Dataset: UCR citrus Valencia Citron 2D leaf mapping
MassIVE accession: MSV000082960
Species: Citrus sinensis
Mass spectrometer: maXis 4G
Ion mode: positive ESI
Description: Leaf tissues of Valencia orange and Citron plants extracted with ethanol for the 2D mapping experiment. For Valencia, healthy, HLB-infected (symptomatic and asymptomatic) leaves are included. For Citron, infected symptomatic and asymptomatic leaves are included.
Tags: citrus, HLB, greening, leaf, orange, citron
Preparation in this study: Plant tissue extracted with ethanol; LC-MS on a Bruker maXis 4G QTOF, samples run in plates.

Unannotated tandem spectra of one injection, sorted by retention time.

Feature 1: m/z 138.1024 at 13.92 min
(117.0210,6); (138.1020,100)

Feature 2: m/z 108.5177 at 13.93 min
(80.9381,73); (99.5111,100)

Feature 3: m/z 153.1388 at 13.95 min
(109.0761,8); (110.0698,26); (111.0934,9); (112.0200,14)
(112.0672,10); (137.0973,5); (153.1360,100)

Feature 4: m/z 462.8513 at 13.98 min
(90.9762,14); (97.0370,11); (158.9664,57); (186.8857,10)
(226.9495,100); (227.9152,10); (240.8962,10); (256.9243,9)
(262.8614,10); (270.9744,12); (294.9399,14); (295.0511,13)
(326.8653,10); (336.9990,10); (337.0958,9); (377.1630,10)
(419.9917,11); (421.0211,12)

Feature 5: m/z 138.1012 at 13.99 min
(116.9728,6); (138.1027,100)

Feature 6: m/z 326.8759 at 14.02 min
(90.9759,96); (98.1009,11); (154.0746,7); (155.0885,8)
(158.9641,100); (183.0793,9); (184.9826,10); (189.0124,6)
(190.8989,10); (208.9108,8); (209.9181,8); (212.8703,6)
(239.0666,10); (261.0128,6); (261.8992,22); (279.9080,9)
(286.8716,9); (325.2432,9)

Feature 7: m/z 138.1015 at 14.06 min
(80.9479,8); (94.0661,5); (97.0747,6); (119.9539,5)
(138.1022,100)

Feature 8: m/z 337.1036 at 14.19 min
(163.1539,6); (179.1060,5); (200.9503,6); (251.1257,6)
(268.9491,7); (268.9988,9); (270.0166,7); (275.0193,4)
(280.1491,6); (294.1536,5); (296.3236,4); (313.0034,10)
(335.1297,9); (337.1057,100)

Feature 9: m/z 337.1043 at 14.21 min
(80.9457,4); (97.1038,5); (107.9640,7); (142.9477,7)
(158.0943,4); (158.9659,5); (190.9016,10); (200.9503,5)
(213.1413,4); (225.0344,4); (252.8858,7); (258.1232,4)
(269.0405,3); (277.2933,5); (296.0857,4); (327.7528,5)
(334.9617,4); (337.1030,100)

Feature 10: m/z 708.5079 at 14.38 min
(158.9672,16); (383.1384,32); (439.2025,50); (495.2649,79)
(496.2750,11); (551.3301,36); (552.3348,23); (607.3883,78)
(608.3945,40); (663.4544,100); (664.4560,30); (665.4745,13)
(704.4901,12); (705.7928,18); (706.1424,40); (706.4771,20)
(706.8110,12); (708.5128,95)

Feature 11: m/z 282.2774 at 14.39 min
(80.9468,83); (82.9416,23); (83.0882,37); (90.9750,47)
(99.1157,26); (111.1200,28); (216.0272,23); (216.8887,22)
(216.9230,100); (228.8966,26); (240.2649,92); (242.1162,32)
(249.9189,33); (256.8725,25); (264.0116,22); (265.2617,32)

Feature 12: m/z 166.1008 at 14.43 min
(80.9454,6); (107.0577,8); (124.0840,39); (125.0820,36)
(126.0866,8); (133.0650,10); (147.0802,7); (148.0861,11)
(149.0868,11); (150.1044,9); (166.0988,100)

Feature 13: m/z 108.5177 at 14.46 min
(81.5043,39); (108.5164,100)

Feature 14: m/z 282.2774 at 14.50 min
(80.9465,19); (83.0839,5); (90.9773,8); (98.1063,7)
(107.9643,3); (125.1321,9); (128.1453,3); (158.9656,4)
(198.0674,6); (198.8557,6); (216.0860,6); (216.9174,12)
(226.9491,6); (227.1873,6); (240.2719,21); (241.1409,8)
(279.9007,9); (282.2761,100)

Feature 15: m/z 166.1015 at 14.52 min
(80.9491,15); (83.0616,22); (108.0604,8); (120.0793,8)
(123.0927,7); (124.0838,52); (125.0855,20); (137.1088,7)
(148.0876,24); (149.0690,5); (149.0858,5); (150.0917,9)
(166.0989,100)

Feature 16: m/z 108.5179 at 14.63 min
(93.0551,64); (108.5195,100)

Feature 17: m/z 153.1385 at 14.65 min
(111.0603,7); (136.0859,5); (153.1360,100)

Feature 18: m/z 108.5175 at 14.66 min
(97.0092,100); (98.0151,43); (105.0134,25)

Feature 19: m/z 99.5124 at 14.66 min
(76.9344,2); (79.0007,3); (82.0658,3); (83.9977,2)
(88.0040,55); (89.0047,4); (89.9514,2); (89.9849,3)
(92.9474,4); (97.0092,100); (98.0076,12)

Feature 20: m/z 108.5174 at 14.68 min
(74.9951,8); (84.0036,7); (86.0075,6); (87.0023,28)
(88.0039,18); (89.0065,10); (89.9479,4); (91.0110,7)
(96.0097,41); (97.0089,14); (97.9473,6); (97.9886,6)
(98.0142,100); (99.9481,5); (102.9547,5); (105.0144,4)
(105.9653,5); (106.0140,25)

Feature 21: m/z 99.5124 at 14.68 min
(84.9915,3); (87.0039,5); (88.0048,51); (89.0020,8)
(92.9485,4); (96.9737,3); (97.0095,100); (97.0958,2)
(98.0087,28)

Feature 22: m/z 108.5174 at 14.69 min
(77.9997,6); (81.9514,5); (82.9985,5); (86.0069,8)
(87.0037,100); (88.9499,5); (89.0018,5); (95.0090,10)
(95.0304,25); (96.0090,85); (97.0087,28); (98.0143,99)
(98.9482,10); (99.9464,9); (101.9491,5); (104.0348,6)
(106.0142,25)

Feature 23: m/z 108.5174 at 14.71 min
(77.9993,6); (82.0170,4); (86.0059,6); (86.0529,4)
(87.0042,100); (88.0035,5); (89.1089,6); (94.0212,4)
(95.0097,20); (95.0271,6); (96.0090,87); (97.0094,11)
(97.0352,8); (98.0116,43); (104.0044,5); (104.0177,6)
(105.0158,9); (106.9286,5)

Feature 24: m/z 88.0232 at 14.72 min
(74.9386,20); (78.0001,60); (85.0098,34); (86.0085,100)

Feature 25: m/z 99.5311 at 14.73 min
(79.0175,8); (87.0036,100); (88.0058,35); (88.0227,20)
(88.9526,9); (92.9523,6); (93.0846,5); (96.0096,59)
(97.0094,69); (97.0257,18); (97.0886,6); (98.0055,10)

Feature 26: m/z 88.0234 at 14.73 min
(79.3520,27); (86.0056,100); (86.0260,42); (86.5039,50)

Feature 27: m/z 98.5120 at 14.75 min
(77.9994,10); (78.0935,1); (79.0180,3); (80.0024,4)
(86.8682,3); (86.9820,3); (87.0044,68); (88.0044,3)
(88.0218,3); (90.9473,14); (95.0169,3); (96.0090,100)
(96.0899,3); (97.0118,16)

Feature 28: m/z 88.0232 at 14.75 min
(82.9961,58); (86.0074,100); (86.5147,75)

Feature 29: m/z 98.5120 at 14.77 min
(78.0006,5); (83.9982,2); (86.0061,7); (87.0042,100)
(88.0057,5); (88.0223,2); (90.9474,15); (95.0340,5)
(96.0093,58); (97.0096,6)

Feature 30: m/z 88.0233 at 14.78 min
(74.9399,6); (77.9982,22); (82.9453,7); (86.0063,100)
(88.0231,10)

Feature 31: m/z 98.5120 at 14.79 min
(77.0009,2); (77.9981,8); (82.9980,3); (86.0071,6)
(86.8730,1); (87.0043,100); (87.0483,2); (88.0040,3)
(90.0067,2); (90.9468,7); (95.0113,3); (95.0284,1)
(96.0096,85); (96.9898,1); (97.0109,4)

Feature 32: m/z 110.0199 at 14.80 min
(77.9998,9); (86.0058,4); (87.0042,100); (88.0049,3)
(90.9479,2); (95.0128,4); (96.0090,78); (97.0110,5)
(98.0132,7); (99.0122,24); (99.9482,3); (105.0140,8)
(107.0195,2); (108.0188,3); (110.0198,10)

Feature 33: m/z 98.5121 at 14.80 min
(77.9997,8); (86.0077,4); (86.8899,1); (87.0044,88)
(87.1048,1); (88.0025,5); (90.9476,4); (95.0122,5)
(96.0094,100); (97.0070,3)

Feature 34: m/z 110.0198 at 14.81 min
(77.9991,6); (82.9951,1); (86.0067,6); (87.0042,100)
(88.0037,1); (90.9480,2); (95.0113,4); (96.0091,80)
(97.0094,2); (98.0143,5); (99.0130,28); (99.9478,2)
(105.0143,8); (106.0153,1); (108.0183,5); (110.0198,10)

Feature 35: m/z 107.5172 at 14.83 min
(86.0075,44); (95.0106,100); (95.9988,16); (96.1278,10)
(98.0131,10); (98.9332,8); (98.9477,9); (100.0204,12)
(104.0169,9)

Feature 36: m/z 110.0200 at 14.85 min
(77.9996,8); (82.9998,1); (86.0065,5); (87.0042,100)
(88.0050,2); (90.9473,3); (95.0120,6); (96.0095,71)
(97.0100,2); (98.0135,4); (99.0129,21); (99.9462,4)
(105.0148,7); (106.0148,2); (108.0178,4); (110.0201,13)

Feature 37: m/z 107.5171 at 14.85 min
(78.9886,13); (86.0057,97); (86.0292,13); (87.0044,47)
(95.0129,100); (96.0094,25); (98.0118,19); (99.0098,13)
(104.0208,36)

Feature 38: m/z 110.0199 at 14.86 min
(77.9993,5); (86.0064,4); (87.0042,100); (88.0044,2)
(90.9447,1); (95.0114,3); (96.0095,69); (97.0081,4)
(98.0154,7); (99.0131,21); (99.9473,3); (105.0144,7)
(106.0138,2); (108.0190,3); (110.0205,9)

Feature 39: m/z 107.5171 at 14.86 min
(77.0009,7); (78.9965,5); (81.0398,7); (85.0038,7)
(86.0067,100); (87.0056,11); (95.0106,23); (96.0107,16)
(97.0080,3); (97.1041,2); (98.0124,7); (103.9508,4)

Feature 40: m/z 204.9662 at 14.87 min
(103.0813,20); (113.9728,15); (114.9762,26); (131.9745,18)
(133.9935,17); (142.0081,15); (160.0177,73); (160.0484,20)
(167.9573,17); (172.0249,46); (172.9438,17); (178.0572,16)
(181.0298,17); (181.9534,35); (184.9684,16); (187.0360,24)
(188.9388,15); (192.0386,100)

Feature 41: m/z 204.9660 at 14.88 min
(114.9729,33); (116.0025,19); (124.9683,21); (128.0618,20)
(132.9717,26); (143.0873,21); (149.0064,26); (153.9578,22)
(160.0098,22); (169.0229,33); (172.0276,74); (175.0434,19)
(176.0222,23); (181.9370,22); (186.9592,22); (192.0382,100)
(195.0460,20); (204.9697,29)

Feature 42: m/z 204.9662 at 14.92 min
(89.9407,11); (114.9711,11); (123.1144,12); (131.9749,20)
(145.1497,12); (153.9778,11); (160.0163,44); (169.0280,13)
(172.0278,31); (175.0104,11); (175.0475,11); (181.9452,19)
(182.0473,18); (183.0820,19); (185.0647,32); (192.0358,100)
(199.0390,13); (200.9469,16)

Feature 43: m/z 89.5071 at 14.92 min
(77.9977,6); (86.0069,6); (86.9420,1); (87.0042,100)
(88.0044,1)

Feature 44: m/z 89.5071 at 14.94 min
(78.0000,6); (86.0075,4); (87.0042,100); (87.0578,1)

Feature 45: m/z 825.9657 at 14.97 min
(84.9607,19); (337.9022,10); (399.9606,12); (465.9729,18)
(469.9170,15); (561.9160,10); (581.9352,13); (582.9664,11)
(621.0838,10); (639.5533,12); (664.5123,9); (687.5615,13)
(693.9501,13); (708.5711,9); (711.1271,12); (716.2842,12)
(822.0141,21); (825.9731,100)

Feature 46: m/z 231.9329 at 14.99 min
(104.0512,5); (131.0495,6); (159.0363,9); (175.0359,13)
(176.0432,9); (178.9169,7); (186.9386,7); (188.0413,10)
(199.9406,13); (204.9493,5); (206.9694,6); (208.9393,5)
(212.9425,5); (215.9327,5); (226.8971,5); (226.9513,9)
(229.0858,7); (230.0873,100)
